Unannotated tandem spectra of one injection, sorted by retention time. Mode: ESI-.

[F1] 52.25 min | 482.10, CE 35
436.03 (100), 463.95 (51), 446.25 (41), 410.11 (33), 467.87 (29), 434.42 (28), 474.02 (25), 389.10 (19), 166.60 (17), 288.78 (16), 220.21 (14), 427.35 (13), 350.89 (11), 465.10 (11), 422.17 (10), 332.99 (10), 203.11 (10), 378.41 (10)

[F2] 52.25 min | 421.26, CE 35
375.30 (100), 357.39 (44), 386.08 (36), 412.43 (33), 377.10 (32), 325.36 (28), 384.90 (26), 403.12 (23), 353.16 (20), 327.32 (13), 355.16 (10), 383.89 (10), 332.01 (10), 269.05 (10), 310.53 (9), 173.42 (8), 404.11 (8), 378.81 (6)

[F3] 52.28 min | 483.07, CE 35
464.84 (100), 482.77 (65), 436.89 (37), 447.12 (30), 341.18 (23), 470.16 (23), 463.49 (15), 465.55 (14), 429.71 (14), 336.74 (14), 386.69 (13), 468.00 (12), 474.55 (11), 335.51 (11), 292.98 (11), 453.34 (9), 462.89 (9), 400.87 (9)

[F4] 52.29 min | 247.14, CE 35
229.12 (100)

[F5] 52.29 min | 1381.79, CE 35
1255.86 (100)

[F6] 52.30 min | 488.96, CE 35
381.08 (100), 470.47 (17), 443.49 (15), 452.57 (9), 404.52 (8), 453.30 (6), 471.19 (6), 472.14 (6), 430.64 (5), 413.20 (5), 468.17 (4), 444.46 (4), 392.40 (4), 346.92 (3), 406.22 (3), 351.02 (3), 307.46 (3), 401.34 (3)

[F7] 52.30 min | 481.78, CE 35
463.31 (100), 435.35 (63), 445.88 (62), 472.48 (34), 419.98 (23), 325.21 (19), 437.13 (19), 355.20 (18), 461.50 (18), 233.43 (17), 313.25 (16), 436.42 (16), 443.21 (14), 385.12 (14), 307.28 (13), 413.01 (13), 356.43 (13), 375.34 (12)

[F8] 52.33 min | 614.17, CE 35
596.26 (100), 597.10 (99), 567.80 (82), 568.84 (82), 415.11 (59), 570.50 (43), 473.94 (41), 376.19 (32), 447.92 (29), 613.83 (26), 551.30 (25), 555.21 (24), 605.35 (19), 442.89 (17), 233.03 (16), 512.75 (14), 477.96 (10), 550.11 (10)

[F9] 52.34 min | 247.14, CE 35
229.21 (100)

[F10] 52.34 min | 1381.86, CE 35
1277.99 (100)

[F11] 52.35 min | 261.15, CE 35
243.25 (100), 245.22 (4), 215.00 (3), 217.08 (3), 220.84 (2)

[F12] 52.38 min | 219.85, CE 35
201.90 (100), 175.04 (13), 201.26 (6), 175.89 (6), 173.33 (5), 220.01 (5), 176.94 (3), 163.85 (2)

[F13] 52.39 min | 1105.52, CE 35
1092.66 (100), 1085.92 (90), 1105.32 (77), 984.72 (55), 1039.95 (27), 1086.68 (16), 1076.24 (14)

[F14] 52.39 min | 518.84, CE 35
482.03 (100), 472.40 (65), 473.49 (38), 434.10 (34), 336.12 (32), 500.62 (27), 509.99 (27), 501.57 (23), 456.30 (21), 423.48 (18), 178.99 (14), 499.64 (13), 482.95 (11), 422.23 (10), 519.03 (9), 447.17 (7), 428.56 (7), 404.97 (7)

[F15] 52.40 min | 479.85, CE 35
434.06 (100), 433.15 (76), 461.91 (49), 389.00 (49), 435.17 (39), 357.55 (31), 461.17 (29), 408.02 (24), 362.98 (19), 201.81 (18), 395.82 (17), 394.95 (16), 404.99 (12), 443.92 (12), 385.03 (10), 435.92 (10), 442.68 (9), 406.97 (9)

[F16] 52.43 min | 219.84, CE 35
201.91 (100), 219.91 (26), 201.12 (22), 174.99 (15), 205.21 (7), 183.90 (5), 175.89 (4), 174.03 (4), 202.98 (3), 191.13 (2)

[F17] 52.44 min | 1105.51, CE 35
937.76 (100), 979.02 (39), 976.08 (38), 1086.11 (29), 1087.13 (13)

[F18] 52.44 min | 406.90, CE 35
311.01 (100), 389.02 (28), 360.20 (27), 369.92 (17), 361.22 (16), 292.91 (12), 371.15 (9), 363.14 (8), 343.67 (6), 338.94 (5), 333.32 (5), 376.16 (4), 342.34 (3), 349.09 (2), 352.54 (2)

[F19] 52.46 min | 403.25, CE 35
357.20 (100), 385.24 (97), 339.26 (66), 307.15 (47), 273.05 (36), 368.28 (30), 359.19 (28), 287.18 (24), 367.27 (23), 334.83 (23), 380.43 (17), 311.07 (17), 365.00 (15), 360.20 (15), 375.04 (11), 269.25 (10), 348.87 (10), 386.16 (9)

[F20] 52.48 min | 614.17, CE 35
518.08 (100), 601.89 (55), 570.21 (49), 567.61 (43), 597.01 (40), 572.24 (31), 596.20 (27), 570.88 (20), 594.17 (14), 551.60 (12), 526.26 (12), 568.44 (8), 595.28 (7), 569.08 (7), 560.55 (5), 572.96 (3)

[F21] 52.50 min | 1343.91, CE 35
1343.87 (100)

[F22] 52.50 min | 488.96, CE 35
381.16 (100), 443.17 (22), 471.49 (13), 470.77 (12), 392.30 (9), 480.01 (7), 445.40 (5), 460.95 (5), 450.17 (4), 436.40 (4), 232.29 (4), 466.43 (3), 393.25 (3), 273.63 (3), 469.66 (3), 488.95 (2), 397.45 (2), 404.01 (2)

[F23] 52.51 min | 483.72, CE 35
448.19 (100), 437.38 (62), 388.06 (44), 438.89 (43), 466.31 (41), 465.23 (39), 483.34 (35), 446.52 (34), 311.23 (33), 437.99 (30), 464.58 (23), 414.79 (22), 255.01 (22), 439.81 (17), 424.27 (16), 421.32 (16), 419.92 (14), 217.17 (14)

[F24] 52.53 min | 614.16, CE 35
595.63 (100), 590.73 (48), 592.96 (48), 523.83 (44), 570.33 (41), 491.17 (24), 567.83 (18), 529.19 (16), 574.02 (15), 594.59 (14), 331.97 (12), 591.46 (12), 512.46 (11), 546.31 (10), 569.00 (7), 456.24 (7), 479.38 (7), 518.38 (6)

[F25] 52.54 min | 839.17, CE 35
821.27 (100), 830.86 (73), 821.95 (57), 749.43 (44), 770.83 (33), 489.54 (28), 774.95 (27), 755.09 (23), 813.83 (19), 803.60 (17), 793.19 (13), 782.49 (10), 817.65 (10), 794.60 (7), 747.19 (7), 731.30 (7), 795.72 (6), 822.85 (5)

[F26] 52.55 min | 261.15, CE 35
243.21 (100), 245.21 (3), 217.04 (2)

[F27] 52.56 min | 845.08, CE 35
845.00 (100), 826.87 (84), 706.75 (61), 779.28 (52), 781.69 (49), 760.94 (41), 842.86 (18), 751.89 (14), 814.75 (10)

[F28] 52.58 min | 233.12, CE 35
215.09 (100), 189.08 (3)

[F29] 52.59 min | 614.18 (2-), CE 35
568.06 (100), 596.15 (96), 525.22 (62), 504.37 (51), 590.76 (40), 545.53 (34), 597.80 (27), 528.05 (21), 583.82 (20), 518.02 (17), 452.18 (17), 523.80 (16), 529.63 (16), 571.27 (15), 484.07 (10)

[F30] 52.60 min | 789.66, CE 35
771.06 (100), 727.20 (87), 734.44 (77), 789.69 (51), 767.02 (30), 343.06 (27), 599.01 (25), 447.21 (25), 724.90 (25), 677.54 (18), 754.72 (14), 738.92 (12)

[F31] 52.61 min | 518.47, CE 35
482.12 (100), 455.71 (37), 472.21 (36), 500.02 (30), 391.63 (29), 450.77 (25), 449.92 (18), 473.15 (18), 460.00 (15), 501.06 (13), 480.50 (13), 405.58 (11), 490.14 (11), 441.99 (7), 485.82 (7)

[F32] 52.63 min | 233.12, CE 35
215.19 (100), 217.16 (3), 188.86 (2)

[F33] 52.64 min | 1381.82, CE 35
1360.29 (100), 1321.51 (75), 1364.48 (39), 1219.76 (28)

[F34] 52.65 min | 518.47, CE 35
482.01 (100), 500.08 (42), 472.20 (40), 473.76 (34), 465.40 (28), 422.35 (14), 456.15 (12), 491.84 (11), 423.16 (11), 327.16 (9), 454.52 (9), 300.06 (8), 414.79 (7), 482.69 (7), 412.90 (5), 299.27 (4), 331.18 (3), 464.02 (3)

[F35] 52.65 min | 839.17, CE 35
733.95 (100), 821.04 (96), 702.56 (90), 796.64 (56), 754.07 (44), 755.76 (44), 821.78 (38), 776.36 (31), 803.32 (21), 676.87 (20)

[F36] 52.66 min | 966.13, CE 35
806.09 (100), 956.60 (96), 919.44 (91), 748.94 (42), 894.52 (27), 948.93 (22)

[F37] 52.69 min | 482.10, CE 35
464.21 (100), 438.78 (50), 414.23 (45), 436.30 (45), 443.96 (44), 422.06 (43), 435.53 (40), 445.99 (35), 333.28 (33), 420.97 (27), 437.17 (16), 172.08 (15), 239.50 (14), 419.26 (13), 334.45 (11), 342.30 (11), 368.72 (10), 221.87 (9)

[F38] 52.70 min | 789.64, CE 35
771.77 (100), 789.58 (81), 727.42 (79), 768.99 (52), 721.68 (22), 743.56 (18), 742.81 (14), 735.69 (13), 647.37 (12), 745.51 (10), 748.16 (9), 753.34 (7)

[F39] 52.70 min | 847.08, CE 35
750.70 (100), 764.11 (83), 791.17 (71), 692.84 (27)

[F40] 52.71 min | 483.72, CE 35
448.19 (100), 438.49 (91), 437.28 (64), 465.78 (51), 421.22 (26), 378.43 (23), 377.81 (19), 446.37 (19), 451.20 (18), 474.63 (17), 397.14 (17), 403.34 (14), 412.13 (13), 439.58 (12), 393.18 (11), 251.36 (10), 429.22 (9), 277.36 (8)

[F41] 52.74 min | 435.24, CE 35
389.17 (100), 416.91 (73), 399.39 (58), 400.17 (55), 417.53 (49), 339.04 (45), 366.48 (30), 287.01 (30), 247.18 (27), 413.33 (24), 418.36 (23), 428.48 (22), 293.78 (20), 387.08 (18), 371.49 (16), 322.10 (16), 398.34 (15), 245.14 (11)

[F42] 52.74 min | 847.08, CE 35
803.54 (100), 779.00 (43), 775.63 (34), 800.89 (33), 828.83 (27), 827.90 (18), 783.91 (17), 791.87 (13), 837.15 (12)

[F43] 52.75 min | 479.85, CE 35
462.08 (100), 461.41 (67), 433.30 (52), 444.04 (41), 417.33 (41), 462.92 (29), 479.93 (29), 383.02 (27), 405.44 (22), 425.52 (22), 453.12 (19), 457.40 (19), 434.25 (19), 354.07 (14), 440.97 (14), 437.19 (12), 447.96 (11), 435.95 (11)

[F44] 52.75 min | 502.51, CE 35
492.85 (100), 483.86 (96), 456.04 (81), 484.61 (67), 438.20 (55), 466.09 (51), 479.80 (42), 493.85 (42), 457.80 (36), 306.76 (36), 429.70 (32), 414.10 (32), 449.00 (29), 456.71 (27), 469.90 (24), 251.53 (24), 342.37 (24), 326.90 (21)

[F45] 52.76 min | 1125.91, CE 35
1047.02 (100), 1108.59 (88), 1107.32 (71)

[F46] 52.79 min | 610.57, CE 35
563.99 (100), 475.88 (26), 541.08 (23), 564.89 (21), 582.11 (21), 519.98 (20), 542.23 (19), 592.98 (19), 587.85 (17), 522.51 (17), 552.03 (15), 574.04 (15), 523.96 (15), 575.14 (14), 548.48 (14), 412.02 (12), 514.62 (10), 530.46 (10)

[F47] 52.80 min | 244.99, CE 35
181.00 (100), 227.13 (28), 201.29 (11), 185.16 (11), 187.13 (6), 183.13 (5), 226.21 (3), 199.22 (2), 229.23 (2), 227.84 (2), 209.22 (2)

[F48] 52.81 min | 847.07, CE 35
830.75 (100), 800.89 (47), 824.13 (32), 840.73 (18), 810.97 (12), 815.70 (11), 802.86 (10), 838.25 (9)

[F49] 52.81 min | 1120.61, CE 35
1109.97 (100), 1063.34 (35), 1102.30 (16)

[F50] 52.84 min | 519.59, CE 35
502.05 (100), 481.25 (80), 500.80 (70), 484.15 (62), 448.12 (52), 392.36 (46), 495.57 (42), 473.23 (41), 432.82 (40), 391.30 (35), 426.97 (34), 475.40 (31), 402.06 (29), 483.12 (26), 434.98 (26), 267.47 (21), 493.01 (21), 474.14 (20)

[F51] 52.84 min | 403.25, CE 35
357.37 (100), 385.24 (57), 339.17 (38), 387.21 (36), 359.33 (24), 367.28 (15), 385.99 (11), 131.25 (11), 403.29 (11), 305.45 (9), 309.46 (8), 361.40 (8), 377.03 (7), 365.39 (7), 243.15 (6), 323.35 (6), 271.34 (5), 292.97 (5)

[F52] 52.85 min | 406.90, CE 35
311.02 (100), 389.04 (37), 293.08 (28), 361.14 (23), 360.03 (15), 363.16 (11), 370.17 (9), 371.15 (6), 342.50 (6), 359.14 (5), 343.48 (3), 339.09 (2), 309.21 (2)

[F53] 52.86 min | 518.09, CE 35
472.00 (100), 499.98 (58), 482.22 (52), 438.39 (37), 503.34 (13), 474.03 (12), 450.08 (10), 260.88 (9), 514.80 (8), 473.06 (7), 446.26 (7), 501.28 (5), 455.22 (4), 486.78 (4), 388.49 (4), 371.12 (4), 506.55 (4), 269.43 (2)

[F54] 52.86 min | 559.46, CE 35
542.01 (100), 513.19 (64), 516.08 (53), 359.00 (41), 514.89 (32), 175.15 (27), 514.03 (24), 259.86 (24), 549.88 (23), 523.06 (17), 379.40 (15), 498.90 (15), 478.85 (11), 491.93 (11), 532.56 (11), 536.76 (10), 517.29 (10), 422.82 (9)

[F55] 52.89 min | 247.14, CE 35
229.16 (100)

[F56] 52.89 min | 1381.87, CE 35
1345.59 (100)

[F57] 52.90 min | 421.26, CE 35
375.14 (100), 403.14 (83), 357.11 (43), 325.48 (30), 284.61 (20), 385.26 (20), 273.25 (15), 358.06 (14), 320.99 (14), 307.31 (14), 386.04 (12), 324.84 (12), 353.13 (12), 376.01 (11), 189.16 (10), 331.24 (9), 393.15 (9), 303.22 (9)

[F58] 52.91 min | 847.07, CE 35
828.84 (100), 801.59 (15), 707.80 (13), 732.99 (12), 735.91 (12), 796.59 (4)

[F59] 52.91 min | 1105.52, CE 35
1087.31 (100), 1096.78 (99), 1105.39 (86), 1086.18 (75), 1046.61 (70), 1058.80 (16)

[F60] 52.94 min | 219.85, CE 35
201.87 (100), 175.10 (17), 220.03 (6), 205.21 (5), 127.00 (4), 181.09 (3), 192.15 (2)

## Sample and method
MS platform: LTQ-FT (Thermo Fisher Scientific)
Sample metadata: blank or medium control
Title: LC-MS analysis of parsley
